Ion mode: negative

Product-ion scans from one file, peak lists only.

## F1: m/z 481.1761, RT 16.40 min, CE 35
155.0082 22
175.0388 56
193.0510 16
197.0227 34
259.0810 12
275.0771 29
283.1428 31
290.1020 241
291.1058 32
304.1189 15
305.1268 999
306.1306 120
306.1608 146
405.1523 13
413.1793 11
414.2004 14
421.1480 23
435.1353 42
449.1457 13
463.1641 26
466.1497 28

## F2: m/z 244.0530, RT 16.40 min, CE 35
124.0201 999
125.0238 16
163.0566 35
165.0724 13
225.1359 13
227.1515 17

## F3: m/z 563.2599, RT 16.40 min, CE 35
193.0500 13
319.2178 129
320.2215 29
387.2114 242
388.2149 40
401.2282 11
495.2654 999
496.2690 206
517.2495 65
518.2531 12

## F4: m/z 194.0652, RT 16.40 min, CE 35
100.0278 11
137.0563 12
150.0423 999
150.9952 83

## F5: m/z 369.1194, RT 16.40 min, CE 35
113.0367 192
175.0430 148
193.0705 999
194.0739 76
231.0204 166
232.9387 35
242.9685 20
289.1007 277
290.1046 33
290.1327 28
300.9325 69
300.9517 11
305.0652 40
323.0061 21
323.1120 12
323.8879 15
337.0900 71
341.9008 31

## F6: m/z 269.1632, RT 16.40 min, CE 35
109.0739 39
145.0734 58
147.0931 37
147.1298 358
149.1092 116
159.1309 128
171.1322 78
189.1444 221
190.0667 61
190.1031 43
191.1237 81
200.8980 173
201.1299 43
207.1566 182
209.1361 377
225.1691 140
226.1279 146
233.1382 43
251.0233 82
251.1140 49
251.1506 999
252.1556 111

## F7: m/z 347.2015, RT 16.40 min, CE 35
113.0323 403
129.0287 96
157.0263 230
171.1157 35
171.1524 41
175.0386 117
219.1052 46
225.1317 40
229.1633 62
267.0738 52
267.1101 34
279.0010 34
287.1746 63
301.1008 49
302.8375 45
303.1866 33
304.0571 45
310.9317 36
311.0856 40
329.0528 39
329.1888 999
330.1920 130

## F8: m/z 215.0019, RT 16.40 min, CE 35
125.8728 55
134.0244 27
135.0448 999
136.0481 59
153.0918 17
171.1026 13
171.1386 14
172.1340 18
197.0817 28
198.0168 11

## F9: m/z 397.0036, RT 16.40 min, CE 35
175.0244 10
187.0066 999
188.0101 55
221.0796 23
254.8560 19

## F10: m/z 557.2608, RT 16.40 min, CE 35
291.1960 332
333.2066 178
351.2172 600
352.2202 84
363.2166 93
381.2269 79
393.2277 102
394.9739 96
405.2277 341
439.2330 597
440.2361 111
464.9796 72
465.2489 322
473.1661 129
497.2387 361
510.9839 69
511.1496 75
512.0616 207
513.0701 343
514.0784 193
539.2493 999
540.2529 154

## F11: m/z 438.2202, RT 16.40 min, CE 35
157.0309 35
175.0434 552
193.0556 65
262.1716 999
263.1191 141
263.1556 39
263.1752 156
271.0738 34
289.0860 125
343.1510 26
370.9230 50
371.0796 96
371.1698 40
375.1196 84
393.0296 31
393.0567 70
393.8635 60
394.0376 19
409.8931 130
420.2073 399
421.1555 71
421.2119 49

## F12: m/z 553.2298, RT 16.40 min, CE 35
233.0012 52
319.2171 30
377.1808 999
378.1844 153
431.2040 12
485.1895 12
495.2648 79
496.2683 19
517.2490 39

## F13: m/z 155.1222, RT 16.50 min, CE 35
58.9963 72
60.9922 83
73.0360 369
96.0177 25
96.9686 50
109.0504 66
110.9941 69
112.0504 45
112.9958 92
136.9300 36
136.9615 24
137.1098 999
138.1128 26

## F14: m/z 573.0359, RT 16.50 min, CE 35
195.0656 54
264.0922 18
275.0224 999
276.0257 60
289.0385 60
297.0043 174
298.0081 16
303.0173 23
307.0665 14
315.0538 37
351.0565 14
374.1272 67
376.9609 47
418.1172 100
492.8981 15
504.9056 16
527.9732 15

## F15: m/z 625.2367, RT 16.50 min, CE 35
215.0047 40
216.9842 99
277.0112 51
445.1925 89
449.1882 930
450.1919 176
463.2051 306
464.2092 54
471.2106 43
475.2061 122
489.2232 103
490.2260 31
491.2018 106
505.2194 122
506.2228 26
517.2202 134
518.2240 23
519.1997 489
520.2031 93
533.2165 115
579.2262 999
580.2301 251

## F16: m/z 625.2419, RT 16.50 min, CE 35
215.0101 40
216.9891 94
277.0156 50
297.0344 31
445.1983 52
446.2011 33
449.1930 891
450.1969 164
463.2105 266
475.2111 111
488.8748 31
489.2269 106
489.8745 30
491.2083 107
505.2253 89
517.2251 123
519.2044 433
520.2080 104
533.2227 129
556.9740 22
579.2312 999
580.2346 231

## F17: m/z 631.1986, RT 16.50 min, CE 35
387.1791 12
455.1655 28
495.2226 181
496.2255 29
563.2099 999
564.2136 172
584.1085 15
585.1125 19
585.1896 21
586.1091 16

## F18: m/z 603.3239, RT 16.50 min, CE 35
187.0064 56
193.1076 127
237.1341 429
281.1603 259
325.1864 264
365.1810 39
369.2122 83
409.2070 48
413.2386 133
427.2181 106
453.2335 38
471.2441 88
497.2596 105
501.2913 44
515.2705 300
535.9198 41
541.2864 144
557.0034 60
557.0612 47
559.2964 514
560.2997 54
603.3227 999

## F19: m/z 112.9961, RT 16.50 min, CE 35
69.0019 999
85.0372 39

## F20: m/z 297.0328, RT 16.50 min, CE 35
113.0343 56
134.0493 118
149.0742 364
157.0412 112
167.0687 122
175.0535 77
189.0706 79
201.0413 224
203.0208 40
203.0511 260
215.0522 40
217.0681 309
223.0251 44
229.0386 88
233.0646 288
238.0136 999
239.0171 67
241.0374 920
242.0409 58
253.0387 148
271.0507 115
282.0075 230

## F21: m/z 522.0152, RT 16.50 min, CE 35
187.0066 46
351.0562 38
397.0023 10
401.9783 11
402.8037 14
403.1604 15
412.9675 31
413.9708 10
415.0688 46
425.1424 11
441.0678 29
455.1075 11
484.0425 18
486.0380 999
487.0413 180

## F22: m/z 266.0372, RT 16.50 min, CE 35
93.0446 68
96.9701 32
106.9922 59
136.0544 103
145.0767 113
150.0020 999
162.0725 90
178.0685 29
184.0566 103
200.0530 525
201.0565 54
202.0688 387
203.0721 32
205.1052 39
219.8674 175
221.1036 40
221.1393 44
223.1193 31
223.1561 53
247.1203 63
248.0246 113
249.1367 45

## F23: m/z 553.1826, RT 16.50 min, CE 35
232.9830 52
319.1911 28
377.1493 999
378.1527 120
462.8662 21
468.8959 11
485.1485 20
495.2229 81
496.2263 13
517.2042 40

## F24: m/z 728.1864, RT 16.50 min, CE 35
403.0026 103
420.0024 83
447.0277 160
464.0309 80
491.0548 138
508.0565 93
535.0800 460
551.0755 93
552.0832 159
579.1065 183
595.1020 138
623.1322 999
624.1368 143
626.1556 164
639.1269 180
640.1349 287
649.1922 861
650.1951 143
667.1586 226
670.1822 972
671.1859 175
683.1549 144

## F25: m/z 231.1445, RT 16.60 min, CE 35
96.9675 16
151.0528 62
151.0892 30
151.1255 14
152.0480 10
169.1379 343
170.1413 34
171.1173 999
172.1209 87
184.9665 75
187.8978 36
187.9582 69
195.1197 17
200.0528 49
200.1465 17
213.1320 474
214.1354 43

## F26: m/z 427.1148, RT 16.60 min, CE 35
113.0240 18
175.0243 112
208.0762 94
209.0795 10
306.9559 47
366.0974 12
384.1081 999
385.1113 149
409.1857 12

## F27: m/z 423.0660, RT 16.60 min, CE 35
167.0528 177
168.0561 12
175.0433 14
209.0671 10
243.1175 12
247.0172 999
247.0856 15
247.1220 16
248.0208 67
265.0867 14
289.0885 12
303.0491 13
343.0248 11
343.1012 112
344.1042 15
355.0004 16
378.0084 51
378.1080 14
378.1603 12
380.1420 11

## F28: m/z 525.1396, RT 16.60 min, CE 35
206.0063 144
243.0919 133
265.0587 61
281.0536 190
305.0538 71
336.0964 125
364.0912 111
380.0856 999
381.0888 117
382.0351 146
404.1011 103
406.1169 72
408.0807 88
422.1111 63
428.1245 88
445.9235 92
450.1065 822
451.1098 123
463.1384 149
481.1480 127
507.1281 608
508.1313 127

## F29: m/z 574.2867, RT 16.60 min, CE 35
195.0847 40
196.0884 11
252.1115 13
275.0493 988
276.0526 216
277.0433 38
289.0662 402
290.0700 44
297.0333 47
298.0368 32
315.0842 241
316.0875 30
374.1630 550
375.1665 78
418.1567 999
419.1601 126
429.1623 19
506.9535 11

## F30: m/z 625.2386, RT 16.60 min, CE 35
273.1418 14
448.1825 11
449.1897 999
450.0970 11
450.1934 184
579.0897 28

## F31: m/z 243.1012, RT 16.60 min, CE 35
100.0137 999
101.0173 28
124.0195 194
142.0800 156
143.0835 17
153.0454 15
163.0559 35
168.0618 35
174.9731 72
181.1410 35
199.1068 24
199.1533 30
225.1350 32
228.9868 23

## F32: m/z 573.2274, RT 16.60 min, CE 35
193.0556 284
234.1013 69
243.1025 419
252.1136 563
253.1172 48
275.0510 204
280.1111 331
304.1285 56
353.1228 346
379.1672 359
380.1707 58
396.1667 61
397.1795 444
398.1827 62
418.1586 58
428.1614 999
429.1649 134
456.1588 263
497.1758 78
498.1782 62
555.2146 535
556.2181 112

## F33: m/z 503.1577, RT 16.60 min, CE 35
231.0769 37
241.0461 51
243.0920 45
283.0719 121
340.0931 41
358.1035 445
359.1064 56
374.0988 33
384.1348 302
385.1381 52
400.1297 119
401.1330 34
410.1139 195
411.1172 42
428.1245 999
429.1278 194
456.9872 64
457.1506 42
459.1670 51
475.1619 56
485.1460 746
486.1491 149

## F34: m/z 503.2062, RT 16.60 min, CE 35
231.1011 39
241.0713 56
243.1174 44
255.1034 33
283.1009 123
340.1273 42
358.1393 434
359.1424 57
374.1360 33
384.1729 310
385.1764 59
400.1692 120
410.1545 177
411.1577 44
428.1665 999
429.1699 208
457.0317 69
457.1956 44
459.2112 55
475.2078 58
485.1929 765
486.1963 163

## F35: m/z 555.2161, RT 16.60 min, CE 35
243.1028 14
278.1474 11
304.1288 152
305.1325 29
335.1739 19
379.1674 999
380.1709 160
480.1764 126
481.1799 27
512.1276 17

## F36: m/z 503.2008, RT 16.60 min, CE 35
231.0956 39
241.0657 54
243.1118 46
255.0978 35
283.0954 121
340.1219 44
358.1339 413
359.1373 57
384.1675 317
385.1709 59
400.1639 125
401.1673 36
410.1491 190
411.1523 41
428.1611 999
429.1644 212
457.0266 42
457.1903 43
459.2062 53
475.2025 61
485.1876 752
486.1911 162

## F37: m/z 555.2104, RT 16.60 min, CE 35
243.0970 12
278.1413 12
304.1231 152
305.1266 29
335.1682 18
379.1617 999
380.1653 166
480.1708 122
481.1747 26
512.1224 23

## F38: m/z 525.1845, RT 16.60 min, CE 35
206.0225 139
243.1117 139
265.0807 57
281.0769 183
305.0791 61
336.1241 130
349.1200 62
364.1219 113
380.1177 999
381.1211 142
382.0675 178
404.1354 102
406.1512 75
408.1147 108
428.1606 91
432.1324 62
450.1448 833
451.1482 174
463.1775 153
481.1890 143
507.1710 620
508.1745 126

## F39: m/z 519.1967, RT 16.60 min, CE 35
184.0385 110
259.1079 53
267.0989 55
299.0915 522
300.0952 68
356.1180 77
358.1334 63
368.1191 103
374.1301 565
375.1337 74
382.1512 50
386.1312 108
400.1636 186
418.1754 74
426.1452 141
444.1572 961
445.1602 156
457.1896 62
473.1857 50
475.2020 151
501.1837 999
502.1869 205

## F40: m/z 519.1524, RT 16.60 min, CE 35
184.0246 113
259.0864 47
267.0771 59
299.0668 532
300.0707 60
356.0881 83
358.1035 77
368.0884 106
374.0986 590
375.1019 71
382.1197 47
386.0987 110
400.1297 211
418.1398 84
426.1090 152
443.1071 63
444.1195 976
445.1227 155
457.1505 65
475.1614 137
501.1409 999
502.1440 198

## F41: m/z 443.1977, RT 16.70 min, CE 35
175.0414 141
193.0537 223
245.0357 11
249.1343 14
267.0842 19
267.1150 40
267.1488 999
268.1525 114
309.1614 22
315.1177 19
363.1429 19
375.2009 15
381.1890 54
383.1689 34
383.2070 69
384.2105 22
385.2220 16
398.9827 12
399.2007 36
415.9094 14
425.1830 47
425.2219 20

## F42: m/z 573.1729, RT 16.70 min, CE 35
177.0546 54
193.0347 319
234.0764 78
243.0768 385
252.0871 596
275.0222 88
280.0817 314
304.0978 47
353.0874 364
379.1290 293
380.1337 63
396.1278 86
397.1402 417
428.1191 999
429.1227 98
456.1141 215
457.1174 40
497.1273 179
498.1305 65
526.9792 45
555.1608 456
556.1653 93

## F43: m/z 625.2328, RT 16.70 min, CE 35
273.1363 12
449.1839 999
450.1875 180
579.0850 17

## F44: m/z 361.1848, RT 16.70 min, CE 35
95.0230 18
113.0355 580
114.0388 24
157.0292 15
175.0418 528
176.0450 22
185.1362 999
186.1398 83
193.0541 100
281.1300 11
299.1772 11
303.0470 11
343.1714 38
343.2079 22

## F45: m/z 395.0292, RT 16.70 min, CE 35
139.0395 20
175.0242 12
218.9964 999
219.0636 41
219.9998 52
254.9816 17
275.0226 27
302.0817 12
315.0719 46
321.0488 19
326.9031 12
327.0297 94
328.0334 14
335.0159 11
376.1775 33
377.1589 11

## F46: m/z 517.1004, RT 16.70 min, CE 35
175.0244 101
178.9628 116
187.0066 58
192.9421 74
232.9734 250
252.9633 135
294.9737 999
295.9769 42
306.9559 171
340.1163 21
341.0673 233
342.0719 27
396.7871 93
397.0028 258
397.1498 642
398.0059 35
398.1532 96
430.0631 28
448.9464 25
450.0613 29
471.1544 30
499.0888 41

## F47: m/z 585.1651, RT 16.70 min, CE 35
187.0066 999
188.0098 45
216.9091 35
374.8060 51
385.0215 42
396.7869 135
422.1037 34
450.0627 49
464.8515 79
465.1040 20
465.1977 27
476.7453 45
479.0387 32
487.1796 19
506.1245 65
516.8561 23
527.0315 36
540.0307 68
540.1051 20
542.0045 33
549.0388 36
567.1058 110

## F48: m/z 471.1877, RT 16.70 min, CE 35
175.0242 99
177.1281 93
187.0068 243
249.0615 249
260.8732 819
267.0721 569
295.0598 95
295.1547 460
351.0108 147
352.0114 111
353.0853 316
390.9131 142
391.1397 103
402.8059 193
403.1605 99
403.1973 245
424.8466 95
425.0783 94
425.1788 111
425.9122 132
453.1741 999
454.1772 161

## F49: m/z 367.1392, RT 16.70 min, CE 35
113.0359 999
114.0393 38
117.0310 15
124.0197 23
129.0322 31
157.0298 33
175.0422 578
176.0456 24
191.0903 379
192.0938 35
193.0545 150
235.0296 23
237.0799 24
285.2140 32
293.2417 18
294.9059 18
303.2260 77
331.2235 35
348.1460 16
349.1269 29
349.2358 53
352.0820 21

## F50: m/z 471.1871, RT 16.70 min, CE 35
175.0242 78
177.1278 195
187.0065 199
193.0347 55
249.0611 430
260.8728 379
261.0068 72
267.0716 999
268.0750 58
295.0816 52
295.1543 169
351.1628 51
353.0847 170
379.1393 120
390.9126 79
391.1394 56
397.1493 71
403.1968 61
425.9120 59
434.0424 61
453.1734 958
454.1762 142

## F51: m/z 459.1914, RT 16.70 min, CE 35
175.0379 79
175.0897 13
177.1054 14
192.0940 73
193.0502 14
207.1188 202
208.1224 21
268.1173 35
282.1341 50
283.1419 999
284.1457 108
351.0861 11
397.1842 16
401.2159 19
414.0964 20
416.1133 18
441.1781 41

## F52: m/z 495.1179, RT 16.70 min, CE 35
175.0243 78
187.0066 74
193.0348 51
294.9735 54
318.1341 156
319.1909 291
320.1498 130
374.8050 83
396.7869 101
397.1495 262
406.0910 68
415.0697 52
427.1145 77
427.1962 216
427.8576 53
449.0960 999
449.1740 64
450.0613 748
450.0988 177
452.0761 106
477.1009 56
477.2128 54

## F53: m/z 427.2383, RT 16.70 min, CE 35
157.0293 155
175.0427 328
177.1457 151
193.0551 163
249.1744 82
251.1171 202
251.1539 466
251.1893 471
252.1124 81
252.1931 92
291.1884 88
351.2147 209
359.0098 875
359.1696 187
359.9059 519
367.2108 684
368.2153 98
389.1220 336
409.1908 85
409.2248 999
410.1542 220
410.2294 103

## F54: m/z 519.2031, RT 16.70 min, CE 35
184.0449 108
259.0840 40
259.1147 47
267.1053 56
299.0979 557
300.1013 69
356.1243 64
358.1401 45
368.1254 102
374.1366 596
375.1396 82
386.1371 105
400.1700 201
418.1819 55
426.1515 112
444.1634 875
445.1668 137
457.1961 60
473.0059 62
475.2089 136
501.1899 999
502.1935 208

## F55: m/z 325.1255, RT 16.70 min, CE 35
85.0387 55
95.0242 82
113.0366 999
114.0397 35
126.9183 31
149.0764 350
150.0795 31
175.0429 680
193.0551 598
245.0168 34
246.0134 61
246.1384 73
265.0863 85
278.8812 49
278.9047 52
279.0829 36
279.8845 115
280.1834 44
280.9200 51
281.0382 59
282.1058 35
307.1846 41

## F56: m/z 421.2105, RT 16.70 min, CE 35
113.0341 22
157.0279 18
165.1431 38
175.0405 84
193.0528 23
209.1372 50
227.1494 148
238.9849 23
245.0349 58
245.0935 41
245.1617 999
246.1653 101
341.1920 18
352.8857 90
359.2038 90
361.1833 53
377.2165 30
377.8856 35
403.1976 244
404.2005 37
406.0345 256
407.0379 40

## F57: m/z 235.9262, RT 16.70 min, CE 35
101.9406 292
116.9278 12
121.0291 114
123.0444 10
136.0397 13
145.9304 999
146.9320 14
155.0706 14
178.0505 29
190.8515 16
191.0691 27
191.1073 12
192.0657 14
193.0850 20
193.1230 17
207.1003 12
209.1156 88
210.1188 13
217.1231 10
222.0894 63

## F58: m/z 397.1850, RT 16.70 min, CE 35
113.0320 95
131.0442 136
157.0261 44
175.0383 999
176.0419 45
177.1421 20
187.0217 21
193.0509 34
195.1156 44
221.0100 21
221.0974 470
221.1361 28
222.1011 40
235.9969 30
277.1315 19
283.0957 25
320.1774 33
335.2149 54
351.1425 74
353.1910 19
354.0346 52
379.2087 64

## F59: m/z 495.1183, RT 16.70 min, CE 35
175.0244 159
187.0066 166
193.0349 130
294.9731 82
318.1343 418
319.1375 119
319.1910 538
320.1500 269
320.1938 69
333.0649 58
362.9826 63
374.8048 64
396.7871 90
397.1496 325
415.0697 93
426.7961 71
427.1962 179
427.8578 78
449.1782 57
450.0609 999
452.0767 137
477.2121 125

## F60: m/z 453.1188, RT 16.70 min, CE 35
150.0429 97
165.0678 340
181.0941 440
209.0956 56
243.0164 332
245.0323 293
261.0285 44
277.0252 41
277.1304 43
342.1092 48
345.1568 119
355.1415 43
373.1542 999
374.1576 151
385.2193 287
386.2231 42
407.1084 454
408.1115 78
422.0733 303
425.1206 316
426.1235 50
435.1058 234
